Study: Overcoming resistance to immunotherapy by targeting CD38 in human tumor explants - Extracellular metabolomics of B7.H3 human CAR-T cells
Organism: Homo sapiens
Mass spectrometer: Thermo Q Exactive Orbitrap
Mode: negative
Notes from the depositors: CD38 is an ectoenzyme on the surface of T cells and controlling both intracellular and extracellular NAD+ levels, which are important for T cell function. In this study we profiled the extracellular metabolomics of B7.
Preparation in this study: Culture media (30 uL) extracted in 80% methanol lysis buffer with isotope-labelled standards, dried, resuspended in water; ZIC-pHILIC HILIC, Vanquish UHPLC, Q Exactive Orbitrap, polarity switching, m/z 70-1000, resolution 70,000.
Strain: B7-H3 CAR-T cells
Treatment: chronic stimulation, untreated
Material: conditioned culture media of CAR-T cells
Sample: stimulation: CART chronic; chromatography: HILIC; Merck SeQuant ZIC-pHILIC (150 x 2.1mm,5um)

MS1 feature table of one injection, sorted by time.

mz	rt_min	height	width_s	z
518.795	18.07	2.6e5	9	-
371.846	18.09	2.7e6	9	1
660.718	18.09	2.6e6	9	1
594.746	18.09	2.2e6	10	-
222.923	18.09	1.8e6	16	-
161.957	18.09	1.0e6	17	-
652.732	18.09	9.8e5	8	1
379.833	18.09	9.5e5	10	1
700.712	18.09	9.4e5	10	-
493.784	18.09	9.0e5	9	1
300.872	18.09	7.6e5	15	-
599.749	18.09	7.1e5	9	1
619.747	18.09	6.7e5	10	1
672.727	18.09	6.0e5	8	1
713.701	18.09	5.9e5	6	-
638.737	18.09	5.3e5	9	-
716.686	18.09	5.2e5	10	-
627.732	18.09	5.1e5	8	1
680.716	18.09	4.3e5	7	-
272.900	18.09	3.9e5	14	-
702.711	18.09	3.8e5	7	-
202.940	18.09	3.7e5	22	-
819.666	18.09	3.4e5	6	-
721.689	18.09	3.3e5	8	-
722.688	18.09	2.6e5	6	-
140.939	18.11	1.2e6	18	-
782.659	18.11	9.7e5	9	-
344.862	18.11	8.2e5	15	-
399.829	18.11	6.6e5	9	-
692.668	18.11	5.5e5	12	-
635.720	18.11	4.5e5	5	1
654.711	18.11	4.0e5	10	-
890.622	18.11	3.3e5	6	-
760.678	18.11	3.3e5	5	-
906.595	18.11	3.1e5	5	-
570.728	18.13	2.2e6	13	-
440.802	18.13	1.5e6	9	1
532.771	18.13	1.1e6	12	-
798.633	18.13	6.6e5	10	-
572.726	18.13	6.5e5	10	-
501.771	18.13	6.0e5	8	1
410.833	18.13	5.9e5	13	-
904.597	18.13	5.9e5	9	-
607.735	18.13	4.6e5	8	1
612.720	18.13	4.3e5	9	-
668.705	18.13	3.8e5	7	-
534.769	18.13	3.3e5	12	-
388.851	18.13	3.0e5	15	-
688.704	18.13	2.8e5	6	-
657.714	18.13	2.7e5	7	-
574.750	18.13	2.6e5	8	-
676.694	18.15	1.3e6	12	1
610.721	18.15	1.1e6	10	-
426.807	18.15	5.9e5	14	-
282.887	18.15	5.0e5	15	-
306.867	18.15	3.3e5	13	-
784.658	18.15	3.0e5	9	-
504.755	18.17	2.1e6	13	-
304.869	18.17	1.7e6	16	-
466.761	18.17	1.0e6	15	-
548.744	18.17	9.3e5	13	-
506.753	18.17	7.5e5	9	-
564.720	18.17	5.0e5	14	-
97.984	18.17	5.0e5	24	-
920.571	18.17	4.6e5	10	-
814.606	18.17	4.0e5	13	-
615.724	18.17	3.6e5	9	-
588.700	18.17	3.4e5	14	-
729.676	18.17	3.2e5	7	-
800.631	18.17	2.8e5	8	-
510.757	18.17	2.7e5	6	-
586.701	18.19	8.5e5	15	-
626.695	18.19	4.3e5	12	-
456.776	18.19	3.9e5	9	1
360.836	18.19	3.3e5	15	-
623.711	18.19	3.2e5	12	-
522.727	18.19	3.2e5	14	-
320.843	18.21	1.3e6	15	-
480.737	18.21	1.1e6	16	-
216.915	18.21	7.1e5	20	-
196.906	18.21	4.7e5	15	-
404.825	18.21	3.8e5	16	-
420.799	18.21	3.6e5	12	-
398.791	18.23	3.0e6	14	1
360.797	18.23	8.5e5	13	-
141.973	18.23	7.5e5	21	-
162.947	18.23	6.7e5	24	-
200.903	18.23	5.3e5	17	-
119.001	18.23	5.1e5	21	-
238.897	18.23	4.8e5	17	-
442.781	18.23	4.5e5	14	-
482.735	18.23	4.3e5	15	-
602.675	18.23	3.4e5	16	-
298.861	18.23	2.9e5	10	-
358.799	18.25	2.6e6	14	-
72.970	18.25	2.6e6	26	-
292.827	18.25	1.1e6	14	-
520.729	18.25	7.5e5	15	-
414.765	18.25	7.1e5	14	-
336.817	18.25	4.6e5	13	-
294.825	18.25	3.7e5	13	-
260.905	18.25	2.7e5	15	-
154.915	18.27	1.6e6	20	-
156.913	18.27	3.2e5	13	-
496.710	18.27	2.9e5	14	-
416.763	18.27	2.7e5	15	-
374.773	18.30	2.9e5	14	-
80.012	18.34	2.1e6	6	-
94.993	18.38	6.2e5	19	-
89.024	18.56	1.5e6	10	-
94.993	18.56	7.8e5	10	-
206.949	18.60	6.7e5	5	-
416.841	18.72	7.3e5	26	-
456.834	18.74	2.7e5	28	-
94.993	18.78	9.0e5	8	-
334.896	18.86	8.5e5	48	-
400.868	18.86	6.8e5	30	1
294.903	18.86	6.1e5	58	-
122.035	18.86	4.2e5	6	-
109.040	18.86	4.0e5	5	-
111.020	18.86	3.1e5	5	-
83.025	18.86	2.6e5	8	-
83.025	19.00	4.9e5	7	-
116.959	19.14	5.5e5	23	-
89.024	19.28	1.9e6	62	-
683.270	19.28	1.4e6	34	1
94.993	19.42	9.8e5	37	-
94.993	19.58	1.1e6	14	-
95.980	19.60	6.6e5	38	-
124.040	19.62	7.0e5	24	-
128.035	19.74	9.9e5	6	-
94.993	19.86	1.1e6	11	-
124.040	19.86	6.3e5	8	-
